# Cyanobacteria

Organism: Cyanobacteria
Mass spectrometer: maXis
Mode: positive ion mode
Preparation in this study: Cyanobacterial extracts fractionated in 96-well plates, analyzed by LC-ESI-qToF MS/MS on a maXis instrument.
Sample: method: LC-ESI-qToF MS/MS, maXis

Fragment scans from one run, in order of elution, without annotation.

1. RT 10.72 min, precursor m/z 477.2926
123.0680;16.8
135.0537;16.8
137.1808;27.4
139.1042;17.2
140.0750;17.9
150.1730;19.3
151.1111;19.0
153.0896;21.2
173.1921;18.2
195.1371;16.1
197.0408;34.3
199.0547;16.4
227.0191;20.8
229.2468;18.2
271.1950;21.9
331.3416;16.1
337.2331;100.0
338.2444;20.1
363.2986;18.6
366.8468;18.2
403.4932;16.8
416.4537;16.1
421.4116;27.7
433.4146;18.6
441.4042;28.5
445.1703;22.3
475.2108;31.4
475.4674;33.6

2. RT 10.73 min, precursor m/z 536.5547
130.0173;43.0
155.1256;50.0
158.1924;39.5
159.1125;41.2
167.1452;39.5
176.0643;43.9
179.1306;36.8
223.0897;34.2
223.2026;36.8
227.0941;43.0
249.1095;34.2
259.1162;39.5
261.2609;35.1
264.2324;36.0
266.0263;100.0
323.1768;35.1
333.2804;37.7
334.2926;39.5
353.4269;36.0
367.3312;41.2
415.1265;34.2
453.9006;36.0
468.3003;35.1
493.4653;36.8
511.4628;69.3
515.3955;34.2
533.4812;50.0
534.5063;43.9

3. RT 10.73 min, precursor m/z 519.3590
121.1325;3.8
155.0711;3.7
163.1473;3.6
184.9312;3.1
191.0768;3.1
197.0468;4.7
199.2542;3.6
244.0042;3.1
317.2876;29.7
318.2894;5.6
319.2955;3.1
337.2336;5.1
338.2259;3.4
347.7770;3.7
419.3385;3.4
449.4647;5.6
457.4379;4.0
461.4597;3.7
477.4262;100.0
477.5371;3.4
478.4265;27.7
479.4339;6.1
482.4648;3.4
491.0674;3.3
499.5146;3.2
503.4282;4.0
504.4379;3.8
517.4993;13.3

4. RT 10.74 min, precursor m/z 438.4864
165.1730;59.6
179.1750;65.9
212.2290;50.0
214.2488;100.0
242.2849;95.7
248.1703;50.0
257.1126;50.0
303.3102;68.1
358.3265;58.5
361.3088;70.2
370.9775;52.1
398.3363;52.1
407.0328;55.3
434.4659;51.1
436.3836;52.1

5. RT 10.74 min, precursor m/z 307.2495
58.9466;5.4
111.0785;5.2
131.0885;5.2
142.0832;5.3
163.1483;4.7
198.9811;5.9
285.8102;3.9
289.2896;3.9
305.1178;6.4
305.1573;100.0
305.2049;4.2
305.3064;4.3

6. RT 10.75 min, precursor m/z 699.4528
191.1019;21.9
225.1029;23.6
226.9552;51.5
254.1502;31.8
261.1403;49.4
309.1400;22.7
315.1526;24.0
321.1606;23.6
331.1805;23.2
362.9275;30.5
383.2212;30.9
403.2129;22.7
417.2162;35.2
430.9180;28.3
497.3185;28.8
498.8975;56.2
499.3447;54.1
566.8845;24.5
566.9291;25.3
607.4310;23.2
623.4624;37.3
650.4472;22.7
665.4771;43.3
667.4622;26.2
681.4601;26.6
695.4820;23.6
696.4396;28.3
697.4587;100.0

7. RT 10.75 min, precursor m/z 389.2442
123.1153;9.6
138.0276;14.1
149.0222;33.3
167.0325;10.6
177.1084;16.2
184.8870;18.1
186.8885;10.6
242.1904;9.2
243.0925;11.0
250.1136;11.7
261.2489;12.2
277.1360;12.9
288.2514;15.0
302.8770;10.6
358.1985;9.6
359.2127;44.8
359.9483;9.4
360.2126;15.3
371.2240;13.1
373.2258;9.4
374.1235;10.1
374.2334;100.0
375.2391;21.4
386.2749;22.5
387.0839;13.1
387.1419;10.3
387.2403;17.6
387.3229;17.1

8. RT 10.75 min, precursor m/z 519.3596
105.0688;7.3
114.8819;7.8
123.1198;6.4
158.9648;7.8
167.0711;5.7
227.9575;9.7
251.2081;5.7
252.0984;5.8
269.2220;6.5
270.3157;14.5
271.3154;5.7
299.1962;6.5
317.2084;27.3
318.2043;9.7
350.1945;6.9
364.1782;5.7
412.2733;6.4
430.3425;7.2
449.3562;12.3
457.3263;9.6
463.3817;6.5
471.3397;8.2
477.3080;100.0
478.3091;34.9
479.3121;7.7
481.0067;5.5
499.2332;6.4
517.3740;33.6

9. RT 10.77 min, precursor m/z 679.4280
109.0618;13.5
163.0763;14.9
219.1506;16.5
243.1334;16.3
285.1418;21.4
287.1584;15.4
304.1642;12.4
321.1795;12.6
403.2404;12.6
437.3099;15.8
497.3286;100.0
498.3263;29.6
505.3733;19.6
524.3743;18.4
527.3676;13.8
565.4018;21.4
565.5145;13.3
566.3928;14.5
587.4057;13.8
613.3438;16.8
635.4470;18.9
636.4732;14.2
638.4615;13.1
647.4307;31.0
648.4391;16.3
663.4620;15.4
677.4409;33.6
677.4767;21.7

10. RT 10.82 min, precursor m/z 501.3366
158.9637;19.4
175.0163;27.3
177.0544;9.3
184.8841;9.2
188.0460;12.6
189.0510;32.6
217.0470;30.9
226.9530;100.0
235.0603;16.1
245.0754;9.5
320.8624;10.7
328.6963;9.2
362.9324;19.2
388.0123;9.0
388.8530;11.1
430.9164;15.5
456.3466;9.5
457.1303;11.3
457.3280;9.5
468.3483;13.4
470.3230;9.0
483.3440;83.8
484.3477;45.1
485.3569;17.1
498.5816;16.7
499.2491;12.9
499.3427;19.2
499.3729;19.5

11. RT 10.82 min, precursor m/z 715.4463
107.9692;15.3
145.0642;14.1
150.1285;15.6
163.0673;15.3
226.9492;21.8
231.1026;14.4
277.1054;15.9
279.1178;51.5
285.1449;15.0
300.9721;14.7
301.1482;14.4
305.1434;15.9
346.1621;14.1
414.3117;14.1
430.9109;15.3
442.3557;15.0
443.3515;27.3
459.2305;15.9
476.2919;14.4
479.3807;15.6
497.3661;100.0
498.3673;28.8
499.3756;24.4
653.4325;16.8
661.9150;14.4
711.5675;14.1
712.4331;19.1
713.4722;49.1

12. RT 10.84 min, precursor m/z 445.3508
95.0853;14.2
111.1163;15.5
137.0962;19.2
139.0758;19.4
151.0749;20.8
165.0874;39.8
175.0828;13.9
177.0905;13.0
177.1614;13.9
191.1030;17.1
193.0879;19.4
221.1581;21.5
222.1596;14.6
226.9486;25.1
242.9324;12.8
278.1906;14.2
294.1675;13.2
301.2118;19.2
385.3512;15.3
399.3669;21.9
403.3603;19.6
409.3502;13.5
417.3694;17.4
427.3564;75.1
428.3607;21.2
442.2159;19.6
442.3021;83.3
443.3065;100.0

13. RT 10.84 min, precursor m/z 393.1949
123.0778;32.2
145.0976;24.8
149.0237;78.6
157.0846;27.5
158.9632;22.2
163.0747;27.5
167.0353;100.0
169.1044;31.5
197.1047;31.5
226.9580;32.2
275.1682;28.2
308.8847;28.2
313.2653;24.8
323.2379;27.5
327.9386;27.5
348.3336;30.9
390.1749;30.9
390.2641;52.4
390.3354;25.5
391.1937;32.2
391.2998;20.1

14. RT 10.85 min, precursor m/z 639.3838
129.9812;31.9
150.0269;36.8
150.1292;38.0
161.1325;30.1
165.0886;31.3
175.1276;33.1
200.9511;30.7
201.1600;29.4
220.1411;30.1
226.9474;38.6
227.1337;52.8
285.1949;39.9
287.1681;30.7
300.1747;30.7
301.1651;30.1
315.1997;30.1
333.2070;41.1
374.2583;30.7
389.2320;30.1
439.3174;38.0
471.2879;32.5
505.3662;30.1
507.3794;38.0
540.4073;32.5
591.4431;30.7
636.4283;35.6
637.3813;63.8
637.4444;100.0

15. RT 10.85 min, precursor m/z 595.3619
136.1100;45.9
147.0749;41.3
165.1270;48.6
199.0963;50.5
220.1500;54.1
243.1393;40.4
251.1956;54.1
273.2305;49.6
277.2056;46.8
282.1614;55.1
283.3126;70.7
286.3152;39.4
291.1612;83.5
294.9374;53.2
306.1625;41.3
308.9022;43.1
424.3089;40.4
429.2054;41.3
433.2555;45.0
441.2949;45.9
482.3782;39.4
499.2778;40.4
527.3115;44.1
527.3480;40.4
535.4361;40.4
592.4043;42.2
593.4202;100.0
593.5141;45.9

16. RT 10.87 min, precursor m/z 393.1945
149.0210;100.0
158.9606;39.1
167.0285;83.8
173.0712;36.2
189.0465;50.5
191.1566;50.5
204.0860;44.8
226.9503;40.0
237.1924;43.8
254.8706;38.1
267.1130;36.2
323.8997;48.6
324.2365;49.5
329.1754;41.9
337.3388;35.2
346.0870;35.2
376.3088;34.3
389.4080;45.7
391.1458;33.3
391.1893;37.2
391.3365;37.2

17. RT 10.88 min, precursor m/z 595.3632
108.0412;50.0
147.1181;57.1
153.0695;53.1
163.0769;51.0
173.0774;100.0
180.0757;56.1
183.1391;53.1
189.1149;48.0
203.0694;54.1
207.0364;52.0
221.1400;49.0
225.0399;57.1
243.1159;49.0
282.0473;44.9
297.0818;60.2
318.2156;61.2
319.2211;44.9
343.1905;44.9
388.8741;45.9
427.0840;57.1
511.3558;46.9
525.2869;87.8
527.3015;50.0
529.3417;52.0
532.3542;46.9
563.3657;58.2
593.3391;61.2
593.4134;84.7

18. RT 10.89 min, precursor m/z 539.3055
177.0898;13.4
197.0852;10.0
198.0335;10.6
200.9544;24.9
231.1489;10.9
232.9850;9.6
255.2938;9.6
259.1303;10.0
259.1667;13.2
265.9622;13.4
329.2194;10.6
333.2061;12.8
336.9321;12.6
401.9355;12.1
441.2207;14.3
447.3788;11.7
458.9468;15.4
472.3405;11.5
497.2749;59.1
501.3506;20.9
519.3870;9.8
536.3276;11.3
536.3857;10.0
536.5768;100.0
537.2784;10.2
537.3433;23.7
537.3914;38.3
537.5784;93.8

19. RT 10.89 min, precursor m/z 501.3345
151.0403;12.6
167.1072;8.1
175.0147;37.1
176.0223;8.6
193.0576;7.9
226.9508;100.0
228.9593;11.3
248.1328;8.4
315.1783;7.9
320.8696;16.3
362.9263;10.2
375.3296;9.8
415.3204;9.8
429.3314;11.6
430.9055;10.8
437.2327;13.3
457.3179;9.9
457.3656;14.2
458.3465;10.8
458.9453;9.6
463.2949;11.6
497.5781;8.1
498.3683;8.6
498.5828;10.1
499.2495;9.2
499.2794;10.8
499.3466;10.9
499.3762;31.2

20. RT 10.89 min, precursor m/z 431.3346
124.1200;13.5
136.1193;10.6
149.0197;19.7
150.0293;11.4
151.0755;13.1
155.0711;10.6
157.1196;11.6
158.9663;19.5
163.0737;15.7
167.0172;12.4
167.0650;20.5
177.0896;12.0
181.0885;11.0
189.0989;14.7
190.1019;11.4
226.9507;100.0
269.2189;10.4
294.9533;10.0
309.1962;10.6
389.3401;15.7
391.3434;9.8
402.2451;10.2
409.6873;10.0
428.2975;13.7
428.3264;16.9
428.3577;18.9
429.3238;20.9
429.3686;21.3

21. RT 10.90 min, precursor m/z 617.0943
93.0816;65.9
105.0770;55.7
141.0674;52.2
150.1345;73.8
153.0550;54.5
158.9720;59.1
175.1040;56.8
187.0002;52.2
224.0681;57.9
225.0437;53.4
227.2131;59.1
249.1339;57.9
261.2298;57.9
269.1667;56.8
297.0937;69.3
298.0855;59.1
303.1856;82.9
357.0608;60.2
374.1084;60.2
394.2820;57.9
402.3122;55.7
412.2978;72.7
491.3277;54.5
573.4398;68.2
613.4457;100.0
613.4805;53.4
615.3823;89.8
615.4527;79.5

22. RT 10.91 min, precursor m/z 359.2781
119.0815;19.8
129.0505;25.6
158.9640;46.4
193.0854;18.3
193.1241;19.3
201.0840;17.4
226.9482;100.0
226.9973;18.8
237.1410;16.9
252.9590;17.4
262.0508;18.8
267.1430;24.1
273.1091;20.3
274.8946;17.4
282.2018;19.8
290.9714;31.4
302.1747;21.3
314.1874;17.9
323.1918;22.2
341.2071;26.6
341.2365;20.3
342.2091;24.6
348.7068;23.7
357.1468;25.6
357.2028;34.8
357.2591;37.2
357.3105;18.3

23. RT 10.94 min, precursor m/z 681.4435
95.0542;9.8
113.0949;10.0
133.0348;9.8
159.1039;10.8
193.1543;10.8
246.1835;9.6
262.0988;10.2
269.2187;10.0
325.2231;9.8
342.2158;9.4
364.0187;9.6
399.2156;21.6
416.2997;9.8
505.3821;12.0
542.3820;11.6
567.4009;100.0
568.4037;21.4
584.3858;14.1
589.4171;10.0
593.9747;9.8
624.3776;9.6
649.4395;12.6
651.4557;10.6
663.4573;20.0
678.4197;14.1
679.4495;35.7
679.5824;16.5
679.8885;9.8

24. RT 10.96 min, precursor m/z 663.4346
108.0807;43.7
184.0589;41.2
186.1438;43.7
226.9513;54.7
243.1142;43.7
278.2835;46.2
293.1801;63.9
294.1811;53.0
295.1616;40.4
300.1953;54.7
311.2080;42.9
317.2086;74.0
357.2085;42.9
362.9381;100.0
385.2282;63.9
493.3764;42.0
495.3765;42.9
499.3817;46.2
571.4027;60.5
573.4109;52.1
595.4064;53.0
617.4128;43.7
623.0953;42.0
631.4363;92.5
641.9848;41.2
648.4385;46.2
660.4329;51.3
661.4528;98.3

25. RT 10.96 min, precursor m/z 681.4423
226.9550;9.1
247.1322;11.6
269.1761;8.0
270.9750;7.1
275.1225;10.6
275.1591;7.5
287.1595;10.3
301.1400;11.1
302.1424;13.6
311.2008;7.3
372.1512;8.0
379.9130;16.2
381.2061;8.4
382.2064;9.2
384.2194;7.8
399.2121;56.9
400.2175;15.8
447.9004;10.4
565.3776;11.3
567.4035;34.9
568.4067;12.7
569.4076;9.1
613.3439;9.6
614.3428;8.5
649.4401;7.6
677.4440;8.0
678.4734;9.5
679.4512;100.0

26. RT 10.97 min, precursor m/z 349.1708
79.9531;32.8
133.0806;29.7
140.1069;61.7
182.8700;31.2
218.1745;37.5
221.1490;27.3
277.7790;40.6
283.1181;29.7
295.1682;28.9
305.1324;27.3
305.2518;32.0
310.7165;36.0
315.1877;45.3
329.2587;29.7
346.2577;28.9
347.1252;35.2
347.1769;41.4
347.2512;100.0
347.3844;32.0

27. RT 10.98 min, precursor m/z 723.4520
119.0908;12.8
120.0889;10.6
123.0402;11.4
137.0985;10.8
149.0533;10.6
172.1249;11.0
217.1042;10.8
225.0712;16.4
226.9491;19.0
227.0847;11.0
275.1218;12.2
277.0950;18.8
285.1452;30.0
286.1534;12.0
288.1667;11.0
291.1659;13.0
306.1866;11.0
345.1667;100.0
346.1744;20.3
365.2118;11.4
382.2157;11.0
415.2850;10.8
435.3206;13.9
443.2445;13.7
447.9119;14.3
663.4605;12.8
721.4702;18.6
721.6136;11.0

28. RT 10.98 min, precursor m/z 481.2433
109.0657;31.7
111.1183;29.3
127.0414;30.5
149.0630;31.1
151.0621;31.1
155.0690;50.0
156.0982;34.8
165.0885;28.1
167.0709;29.9
174.0257;28.1
191.1073;30.5
201.0582;34.2
205.1224;54.9
209.1553;28.7
229.1166;45.7
241.0889;29.3
284.2913;29.3
345.1697;29.3
374.3620;43.9
381.3546;43.9
382.2702;29.9
417.3925;29.9
419.3529;45.1
427.2695;31.1
441.3006;100.0
466.4267;34.8
478.5130;34.2
479.2621;32.3

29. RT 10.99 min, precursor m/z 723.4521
129.9923;13.8
175.1458;17.8
219.0959;19.6
232.1511;14.3
257.1082;16.3
265.9564;15.0
269.2347;16.1
275.0820;13.8
275.1603;16.8
285.1430;49.5
291.2376;14.3
303.1607;23.5
345.1658;100.0
346.1718;45.6
354.1678;14.5
373.2030;14.3
384.2275;20.1
401.2312;18.4
430.9010;17.8
439.3172;19.4
523.3728;25.0
524.0208;17.6
567.3975;23.2
663.4631;16.6
685.4389;16.1
719.8152;16.6
721.4565;30.9
721.5132;37.7

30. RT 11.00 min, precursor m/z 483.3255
98.9882;9.7
185.0699;10.1
198.0639;9.1
203.1801;11.5
205.1821;9.1
208.1174;10.1
209.0429;11.1
210.1147;11.5
213.1302;11.5
217.0475;14.8
234.1495;9.3
256.0634;8.5
257.1378;9.5
311.6852;10.1
319.1429;17.9
320.0679;8.7
352.3312;8.5
357.1178;8.9
379.3339;10.7
413.2636;10.3
414.2673;12.4
437.2782;8.9
441.2958;85.5
442.2982;15.1
443.3063;9.1
445.3051;9.3
468.4013;9.7
481.2609;100.0
